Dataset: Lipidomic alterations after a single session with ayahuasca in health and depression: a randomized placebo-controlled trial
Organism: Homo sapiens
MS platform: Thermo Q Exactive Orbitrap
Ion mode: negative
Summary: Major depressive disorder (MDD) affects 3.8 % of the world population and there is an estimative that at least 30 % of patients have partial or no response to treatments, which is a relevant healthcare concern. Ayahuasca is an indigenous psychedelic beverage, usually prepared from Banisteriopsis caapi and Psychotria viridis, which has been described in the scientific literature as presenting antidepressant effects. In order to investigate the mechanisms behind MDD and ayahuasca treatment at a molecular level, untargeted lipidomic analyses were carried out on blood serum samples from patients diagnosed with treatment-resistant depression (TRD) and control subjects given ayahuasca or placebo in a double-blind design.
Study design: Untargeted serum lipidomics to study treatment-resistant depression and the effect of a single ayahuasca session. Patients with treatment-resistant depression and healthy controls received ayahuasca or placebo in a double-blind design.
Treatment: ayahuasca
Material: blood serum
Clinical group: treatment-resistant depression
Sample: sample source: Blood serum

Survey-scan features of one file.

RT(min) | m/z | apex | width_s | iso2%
12.10 | 483.173 | 2.5e5 | 7 | -
12.10 | 394.270 | 2.2e5 | 14 | -
12.10 | 519.149 | 2.1e5 | 9 | -
12.10 | 503.250 | 2.0e5 | 4 | -
12.10 | 405.249 | 1.9e5 | 6 | -
12.10 | 122.033 | 1.7e5 | 6 | -
12.10 | 295.154 | 1.7e5 | 5 | -
12.11 | 357.156 | 2.6e5 | 31 | -
12.11 | 166.087 | 2.6e5 | 73 | -
12.11 | 320.110 | 2.5e5 | 87 | -
12.11 | 112.077 | 2.5e5 | 80 | -
12.12 | 303.181 | 3.9e5 | 94 | -
12.12 | 257.212 | 3.8e5 | 73 | -
12.12 | 283.155 | 3.6e5 | 94 | -
12.12 | 127.040 | 3.1e5 | 65 | -
12.12 | 561.327 | 2.4e5 | 19 | -
12.12 | 475.291 | 2.3e5 | 32 | -
12.12 | 447.271 | 2.2e5 | 4 | -
12.12 | 291.145 | 2.1e5 | 21 | -
12.12 | 391.234 | 2.1e5 | 6 | -
12.12 | 452.214 | 1.8e5 | 7 | -
12.13 | 285.135 | 3.8e5 | 102 | -
12.13 | 253.143 | 2.7e5 | 85 | -
12.13 | 195.103 | 2.6e5 | 55 | -
12.13 | 431.265 | 2.6e5 | 6 | -
12.13 | 165.067 | 2.5e5 | 58 | -
12.13 | 369.265 | 2.2e5 | 26 | -
12.13 | 264.161 | 1.9e5 | 14 | -
12.13 | 126.092 | 1.7e5 | 12 | -
12.13 | 285.244 | 1.5e5 | 6 | -
12.14 | 159.103 | 2.7e5 | 37 | -
12.14 | 352.213 | 2.2e5 | 37 | -
12.14 | 400.998 | 2.2e5 | 5 | -
12.14 | 209.067 | 2.1e5 | 10 | -
12.14 | 536.271 | 2.1e5 | 16 | -
12.14 | 515.322 | 1.9e5 | 8 | -
12.14 | 465.987 | 1.6e5 | 6 | -
12.16 | 385.260 | 2.6e5 | 63 | -
12.16 | 277.129 | 2.4e5 | 20 | -
12.17 | 313.239 | 3.5e5 | 86 | -
12.17 | 447.224 | 2.6e5 | 20 | -
12.18 | 325.238 | 3.9e5 | 73 | -
12.18 | 341.233 | 3.7e5 | 62 | -
12.18 | 283.118 | 2.9e5 | 51 | -
12.18 | 135.045 | 2.5e5 | 19 | -
12.18 | 287.994 | 2.1e5 | 12 | -
12.19 | 397.332 | 2.5e5 | 26 | -
12.19 | 397.224 | 1.9e5 | 12 | -
12.19 | 141.012 | 1.9e5 | 14 | -
12.20 | 371.171 | 3.9e5 | 90 | -
12.20 | 155.108 | 3.5e5 | 105 | -
12.20 | 355.285 | 3.4e5 | 93 | -
12.20 | 367.285 | 3.0e5 | 99 | -
12.20 | 333.192 | 2.9e5 | 89 | -
12.20 | 283.228 | 2.8e5 | 64 | -
12.20 | 197.082 | 2.8e5 | 10 | -
12.20 | 131.071 | 2.7e5 | 43 | -
12.20 | 211.059 | 2.6e5 | 12 | -
12.20 | 343.140 | 2.4e5 | 6 | -
12.20 | 489.233 | 2.1e5 | 10 | -
12.20 | 315.254 | 1.9e5 | 6 | -
12.22 | 227.129 | 4.2e5 | 107 | -
12.22 | 661.548 | 3.0e5 | 104 | -
12.22 | 313.175 | 2.9e5 | 103 | -
12.22 | 468.307 | 2.7e5 | 8 | -
12.22 | 327.218 | 2.5e5 | 76 | -
12.22 | 436.182 | 1.9e5 | 14 | -
12.23 | 216.992 | 3.1e5 | 12 | -
12.23 | 319.140 | 2.8e5 | 114 | -
12.23 | 431.192 | 2.2e5 | 10 | -
12.24 | 271.192 | 3.7e5 | 41 | -
12.24 | 257.176 | 3.1e5 | 45 | -
12.24 | 225.150 | 2.1e5 | 9 | -
12.24 | 523.256 | 2.0e5 | 14 | -
12.24 | 427.306 | 1.9e5 | 10 | -
12.24 | 201.150 | 1.9e5 | 8 | -
12.24 | 317.037 | 1.9e5 | 10 | -
12.24 | 355.153 | 1.7e5 | 19 | -
12.25 | 670.574 | 3.0e5 | 15 | -
12.25 | 396.147 | 2.8e5 | 17 | -
12.25 | 477.234 | 2.2e5 | 8 | -
12.25 | 170.911 | 2.2e5 | 15 | -
12.25 | 369.168 | 2.0e5 | 7 | -
12.25 | 295.154 | 1.8e5 | 9 | -
12.26 | 298.247 | 4.2e5 | 68 | -
12.26 | 325.201 | 3.6e5 | 73 | -
12.26 | 369.128 | 2.9e5 | 81 | -
12.26 | 243.196 | 2.7e5 | 56 | -
12.26 | 216.994 | 2.5e5 | 12 | -
12.26 | 257.240 | 2.5e5 | 4 | -
12.26 | 144.111 | 2.4e5 | 8 | -
12.26 | 154.947 | 2.4e5 | 6 | -
12.26 | 214.189 | 2.2e5 | 22 | -
12.26 | 297.207 | 2.0e5 | 5 | -
12.26 | 375.179 | 1.9e5 | 5 | -
12.26 | 222.952 | 1.7e5 | 7 | -
12.28 | 137.061 | 2.3e5 | 9 | -
12.28 | 233.103 | 2.1e5 | 16 | -
12.29 | 319.176 | 3.1e5 | 100 | -
12.29 | 389.291 | 2.4e5 | 97 | -
12.29 | 149.061 | 2.2e5 | 16 | -
12.29 | 380.157 | 2.0e5 | 9 | -
12.29 | 489.191 | 2.0e5 | 9 | -
12.29 | 141.053 | 1.7e5 | 7 | -
12.30 | 184.098 | 3.6e5 | 103 | -
12.30 | 217.014 | 2.9e5 | 20 | -
12.30 | 467.205 | 2.8e5 | 22 | -
12.30 | 353.173 | 2.5e5 | 16 | -
12.30 | 409.332 | 2.4e5 | 14 | -
12.30 | 467.374 | 2.2e5 | 39 | -
12.30 | 399.275 | 2.1e5 | 4 | -
12.30 | 339.254 | 1.8e5 | 8 | -
12.30 | 525.247 | 1.5e5 | 5 | -
12.31 | 305.176 | 3.5e5 | 56 | -
12.31 | 381.169 | 3.0e5 | 72 | -
12.31 | 401.254 | 2.7e5 | 82 | -
12.31 | 245.176 | 2.5e5 | 14 | -
12.31 | 382.341 | 2.3e5 | 9 | -
12.31 | 501.271 | 2.2e5 | 6 | -
12.31 | 621.001 | 2.0e5 | 12 | -
12.31 | 270.216 | 1.9e5 | 9 | -
12.31 | 315.254 | 1.9e5 | 5 | -
12.31 | 413.291 | 1.7e5 | 15 | -
12.32 | 447.271 | 2.2e5 | 6 | -
12.32 | 323.169 | 2.2e5 | 8 | -
12.32 | 355.212 | 2.2e5 | 10 | -
12.32 | 279.100 | 2.1e5 | 25 | -
12.32 | 150.002 | 2.0e5 | 9 | -
12.32 | 452.214 | 1.7e5 | 10 | -
12.34 | 325.142 | 2.5e5 | 17 | -
12.34 | 359.244 | 2.4e5 | 15 | -
12.34 | 487.255 | 2.3e5 | 5 | -
12.34 | 475.175 | 2.2e5 | 6 | -
12.34 | 144.111 | 2.0e5 | 13 | -
12.34 | 125.061 | 1.9e5 | 11 | -
12.34 | 413.254 | 1.7e5 | 8 | -
12.35 | 287.150 | 3.7e5 | 89 | -
12.35 | 227.054 | 2.8e5 | 83 | -
12.35 | 139.076 | 2.6e5 | 84 | -
12.35 | 360.017 | 2.6e5 | 52 | -
12.35 | 197.963 | 2.4e5 | 22 | -
12.35 | 117.056 | 2.2e5 | 40 | -
12.36 | 341.270 | 3.3e5 | 89 | -
12.36 | 208.016 | 2.8e5 | 62 | -
12.36 | 418.215 | 2.8e5 | 35 | -
12.37 | 531.317 | 2.1e5 | 14 | -
12.37 | 545.297 | 1.8e5 | 5 | -
12.37 | 415.270 | 1.5e5 | 4 | -
12.38 | 255.160 | 2.6e5 | 34 | -
12.38 | 302.999 | 2.4e5 | 7 | -
12.38 | 261.171 | 2.2e5 | 7 | -
12.38 | 253.085 | 2.0e5 | 9 | -
12.40 | 478.230 | 2.3e5 | 9 | -
12.40 | 145.087 | 2.1e5 | 54 | -
12.40 | 172.106 | 2.0e5 | 19 | -
12.41 | 347.208 | 2.4e5 | 18 | -
12.41 | 495.442 | 2.1e5 | 10 | -
12.41 | 443.045 | 1.7e5 | 6 | -
12.42 | 153.092 | 3.0e5 | 84 | -
12.42 | 211.098 | 2.6e5 | 57 | -
12.42 | 371.244 | 2.0e5 | 7 | -
12.42 | 287.994 | 1.9e5 | 12 | -
12.42 | 509.421 | 1.8e5 | 7 | -
12.43 | 450.198 | 2.7e5 | 50 | -
12.43 | 468.308 | 2.3e5 | 12 | -
12.43 | 371.280 | 2.1e5 | 22 | -
12.43 | 423.421 | 2.1e5 | 10 | -
12.43 | 341.206 | 2.0e5 | 11 | -
12.43 | 483.173 | 1.7e5 | 7 | -
12.45 | 309.111 | 3.1e5 | 113 | -
12.45 | 355.153 | 2.8e5 | 48 | -
12.45 | 197.082 | 2.6e5 | 49 | -
12.45 | 257.240 | 2.6e5 | 17 | -
12.45 | 438.198 | 2.4e5 | 6 | -
12.45 | 471.259 | 2.1e5 | 12 | -
12.45 | 153.023 | 2.0e5 | 21 | -
12.45 | 221.155 | 2.0e5 | 9 | -
12.45 | 431.192 | 1.8e5 | 6 | -
12.45 | 331.213 | 1.5e5 | 12 | -
12.46 | 299.223 | 3.2e5 | 78 | -
12.46 | 243.087 | 2.8e5 | 47 | -
12.46 | 214.109 | 2.6e5 | 68 | -
12.46 | 767.542 | 2.5e5 | 22 | -
12.46 | 315.254 | 2.3e5 | 6 | -
12.47 | 473.282 | 4.0e5 | 10 | -
12.47 | 187.134 | 3.7e5 | 99 | -
12.47 | 467.313 | 3.5e5 | 4 | -
12.47 | 343.140 | 2.7e5 | 22 | -
12.47 | 313.275 | 2.1e5 | 28 | -
12.47 | 369.168 | 2.0e5 | 30 | -
12.47 | 279.100 | 2.0e5 | 9 | -
12.47 | 382.341 | 1.9e5 | 11 | -
12.47 | 329.124 | 1.7e5 | 5 | -
12.48 | 409.164 | 3.8e5 | 61 | -
12.48 | 141.011 | 2.2e5 | 35 | -
12.49 | 168.030 | 2.4e5 | 12 | -
12.49 | 233.103 | 2.3e5 | 15 | -
12.49 | 484.312 | 2.0e5 | 17 | -
12.49 | 291.145 | 1.9e5 | 17 | -
12.49 | 369.191 | 1.8e5 | 7 | -
